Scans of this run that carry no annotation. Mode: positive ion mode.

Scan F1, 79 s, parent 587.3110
59.061;20% | 527.038;3% | 587.313;100%

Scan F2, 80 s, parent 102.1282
58.069;1% | 60.048;22% | 60.084;20% | 102.130;100%

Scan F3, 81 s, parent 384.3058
57.074;14% | 73.030;13% | 121.066;13% | 165.095;13%
227.133;55% | 255.119;100% | 288.927;10% | 323.998;20%
367.252;9% | 384.306;10%

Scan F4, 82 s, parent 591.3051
177.113;61% | 247.217;41% | 291.232;44% | 292.234;100%
531.097;45% | 573.396;54% | 573.418;47% | 574.394;78%
574.422;86% | 591.301;32%

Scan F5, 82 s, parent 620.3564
88.115;24% | 88.121;6% | 498.072;7% | 540.436;100%
540.461;52% | 620.350;44%

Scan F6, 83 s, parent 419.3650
85.104;5% | 88.110;19% | 89.115;6% | 127.153;7%
211.096;9% | 251.038;12% | 359.096;11% | 383.273;9%
410.793;6% | 419.361;100%

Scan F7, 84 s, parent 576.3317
88.113;28% | 283.166;2% | 479.392;9% | 489.231;1%
496.418;19% | 516.077;5% | 576.330;100%

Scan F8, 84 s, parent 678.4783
291.230;3% | 559.173;3% | 617.176;11% | 618.180;76%
661.448;16% | 678.472;100%

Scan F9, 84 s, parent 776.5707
177.117;3% | 230.254;3% | 558.159;3% | 615.186;3%
616.183;20% | 617.174;46% | 759.549;3% | 776.570;100%

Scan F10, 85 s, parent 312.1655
73.029;8% | 89.059;4% | 121.064;6% | 183.097;48%
239.137;29% | 239.159;6% | 267.140;36% | 295.133;3%
312.165;100%

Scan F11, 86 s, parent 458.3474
121.063;3% | 133.082;4% | 165.091;7% | 209.117;5%
253.128;5% | 291.230;5% | 315.183;43% | 361.327;12%
441.318;57% | 458.345;100%

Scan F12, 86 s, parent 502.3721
121.065;3% | 133.084;6% | 165.091;5% | 247.203;6%
271.155;6% | 291.231;9% | 359.207;21% | 405.352;5%
485.341;56% | 502.374;100%

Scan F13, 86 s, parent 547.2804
59.062;6% | 133.092;3% | 292.233;12% | 383.142;5%
425.188;3% | 427.120;3% | 529.374;21% | 530.368;18%
530.396;6% | 547.276;100%

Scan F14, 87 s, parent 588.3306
59.062;1% | 100.113;14% | 105.070;2% | 489.222;15%
489.232;6% | 588.325;100%

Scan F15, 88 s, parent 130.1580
57.069;5% | 74.102;12% | 88.115;100%

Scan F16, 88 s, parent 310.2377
88.112;17% | 101.065;19% | 117.021;25% | 143.113;10%
181.073;11% | 205.069;15% | 257.229;17% | 268.165;13%
293.176;23% | 310.238;100%

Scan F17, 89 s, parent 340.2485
57.076;9% | 73.031;10% | 87.048;5% | 102.094;8%
102.127;9% | 159.999;11% | 211.099;36% | 211.113;6%
340.251;100%

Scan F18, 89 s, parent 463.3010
88.114;7% | 238.906;3% | 345.113;4% | 376.260;2%
383.327;16% | 446.141;2% | 463.306;100%

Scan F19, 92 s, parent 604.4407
101.111;5% | 102.129;10% | 305.250;6% | 587.152;9%
587.185;3% | 587.408;22% | 604.445;100%

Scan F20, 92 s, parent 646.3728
100.108;6% | 119.086;2% | 413.195;3% | 547.273;14%
573.184;7% | 629.243;14% | 646.367;100%

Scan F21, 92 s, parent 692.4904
89.063;2% | 305.236;3% | 632.138;2% | 632.170;23%
632.222;6% | 675.465;15% | 692.497;100%

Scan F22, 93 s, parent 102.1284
59.900;1% | 60.047;25% | 60.084;19% | 102.130;100%

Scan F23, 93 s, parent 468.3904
133.085;22% | 283.167;16% | 283.175;35% | 283.183;5%
345.944;24% | 451.357;31% | 468.394;100%

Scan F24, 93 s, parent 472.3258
315.177;36% | 410.183;8% | 427.311;18% | 455.330;2%
472.329;100%

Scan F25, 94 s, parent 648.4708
101.107;1% | 121.067;2% | 133.083;5% | 305.257;1%
631.243;5% | 631.432;21% | 648.468;100%

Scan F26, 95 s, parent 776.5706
591.344;9% | 615.201;8% | 616.163;10% | 616.183;30%
617.181;72% | 716.256;7% | 716.275;4% | 716.470;4%
776.568;100%

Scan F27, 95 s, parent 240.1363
73.032;4% | 127.088;34% | 195.121;41% | 223.117;57%
240.135;100%

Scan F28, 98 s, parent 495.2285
119.086;14% | 281.093;4% | 314.901;4% | 317.126;17%
374.927;34% | 374.957;8% | 434.946;36% | 495.234;100%

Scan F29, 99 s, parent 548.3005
119.087;3% | 503.242;57% | 503.261;26% | 531.192;13%
548.306;100%

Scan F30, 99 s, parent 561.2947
59.061;3% | 59.066;6% | 59.073;3% | 561.294;100%

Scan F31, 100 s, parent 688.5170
89.063;1% | 133.088;3% | 221.146;2% | 503.293;12%
671.502;13% | 688.522;100%

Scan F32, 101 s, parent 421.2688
169.027;24% | 198.958;23% | 238.918;20% | 256.965;22%
257.000;87% | 262.970;29% | 300.990;40% | 338.971;83%
376.260;13% | 421.273;100%

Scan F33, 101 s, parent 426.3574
85.033;4% | 88.111;3% | 100.112;4% | 100.116;5%
155.010;2% | 288.934;4% | 304.012;4% | 409.259;18%
409.335;13% | 426.355;100%

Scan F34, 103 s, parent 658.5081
101.109;3% | 102.126;6% | 133.084;1% | 133.091;5%
309.185;4% | 459.274;7% | 641.468;7% | 641.488;19%
658.504;100%

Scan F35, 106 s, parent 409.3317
57.077;4% | 163.077;6% | 177.096;6% | 179.108;6%
191.109;3% | 233.157;7% | 244.977;11% | 289.103;4%
409.335;100%

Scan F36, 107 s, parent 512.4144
125.000;6% | 133.086;9% | 184.073;99% | 185.074;41%
186.077;34% | 257.247;5% | 327.201;33% | 494.352;13%
495.386;16% | 512.414;100%

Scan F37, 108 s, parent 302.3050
88.115;22% | 155.145;10% | 180.972;11% | 180.984;6%
181.974;11% | 219.091;16% | 253.222;18% | 285.205;30%
285.219;14% | 302.302;100%

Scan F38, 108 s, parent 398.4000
59.063;45% | 73.032;8% | 88.112;100% | 216.951;29%
269.111;79% | 338.960;71%

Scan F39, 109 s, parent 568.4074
184.073;26% | 492.350;5% | 510.354;100% | 568.406;19%

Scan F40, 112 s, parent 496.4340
88.115;47% | 100.113;15% | 102.130;16% | 104.105;8%
184.076;37% | 283.165;19% | 283.176;13% | 479.400;25%
479.413;8% | 496.430;100%

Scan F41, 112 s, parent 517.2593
119.086;30% | 133.066;5% | 334.309;4% | 383.188;2%
397.168;9% | 458.291;32% | 517.260;100%

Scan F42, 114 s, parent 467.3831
59.065;22% | 101.117;2% | 467.379;100%

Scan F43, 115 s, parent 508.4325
100.115;18% | 323.101;8% | 367.288;100% | 478.808;5%
491.286;18% | 508.433;68%

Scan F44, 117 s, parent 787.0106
473.264;23% | 532.335;100% | 533.342;5% | 787.010;35%

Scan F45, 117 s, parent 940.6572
473.265;11% | 532.337;100% | 940.657;39%

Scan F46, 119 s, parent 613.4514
104.109;12% | 184.068;6% | 262.085;1% | 488.063;3%
511.345;2% | 512.346;3% | 532.336;3% | 551.288;4%
551.305;7% | 613.452;100%

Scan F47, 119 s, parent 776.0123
104.107;7% | 184.074;6% | 473.256;9% | 473.272;13%
510.358;73% | 511.345;8% | 532.337;100% | 533.348;10%
616.165;13% | 776.019;40%

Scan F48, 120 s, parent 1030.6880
104.108;1% | 184.074;1% | 492.339;1% | 510.352;5%
532.337;4% | 938.594;1% | 1019.701;12% | 1020.700;1%
1027.385;1% | 1030.683;100%

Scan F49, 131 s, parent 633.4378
377.197;4% | 573.416;100% | 616.169;17%

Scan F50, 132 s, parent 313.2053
91.056;25% | 149.023;31% | 205.082;11% | 205.097;5%
295.195;100%

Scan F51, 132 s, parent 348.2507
71.093;1% | 98.983;14% | 113.063;4% | 174.989;5%
176.994;8% | 203.109;3% | 254.988;5% | 331.004;11%
348.249;100%

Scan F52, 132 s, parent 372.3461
229.048;4% | 283.262;74% | 327.198;12% | 355.109;32%
355.195;14% | 356.068;3% | 372.347;100%

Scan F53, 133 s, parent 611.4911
295.195;100% | 551.432;92% | 611.487;8%

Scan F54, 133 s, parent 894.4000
521.139;7% | 594.164;12% | 638.156;100% | 894.396;98%

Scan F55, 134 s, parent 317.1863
196.917;29% | 197.045;5% | 255.229;32% | 280.879;11%
317.187;100%

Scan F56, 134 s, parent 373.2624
178.107;13% | 283.270;6% | 284.270;53% | 290.117;23%
295.194;100% | 331.964;18% | 355.215;75% | 355.256;19%
356.118;38% | 373.261;6%

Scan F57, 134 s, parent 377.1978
256.965;100% | 256.989;7% | 278.901;11% | 303.931;15%
304.891;8% | 304.908;25% | 317.178;12%

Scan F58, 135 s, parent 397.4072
59.063;3% | 84.084;3% | 257.264;4% | 295.201;6%
296.195;11% | 315.164;7% | 323.313;4% | 356.185;5%
380.376;10% | 397.404;100%

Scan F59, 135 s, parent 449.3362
59.062;32% | 328.863;100%

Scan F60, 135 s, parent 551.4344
295.195;100% | 431.125;9% | 491.136;6% | 551.434;63%

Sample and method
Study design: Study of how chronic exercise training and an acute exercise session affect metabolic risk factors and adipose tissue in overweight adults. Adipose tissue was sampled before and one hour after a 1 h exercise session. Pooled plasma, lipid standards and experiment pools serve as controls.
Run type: pooled QC
Method: QTOF positive mode
Study: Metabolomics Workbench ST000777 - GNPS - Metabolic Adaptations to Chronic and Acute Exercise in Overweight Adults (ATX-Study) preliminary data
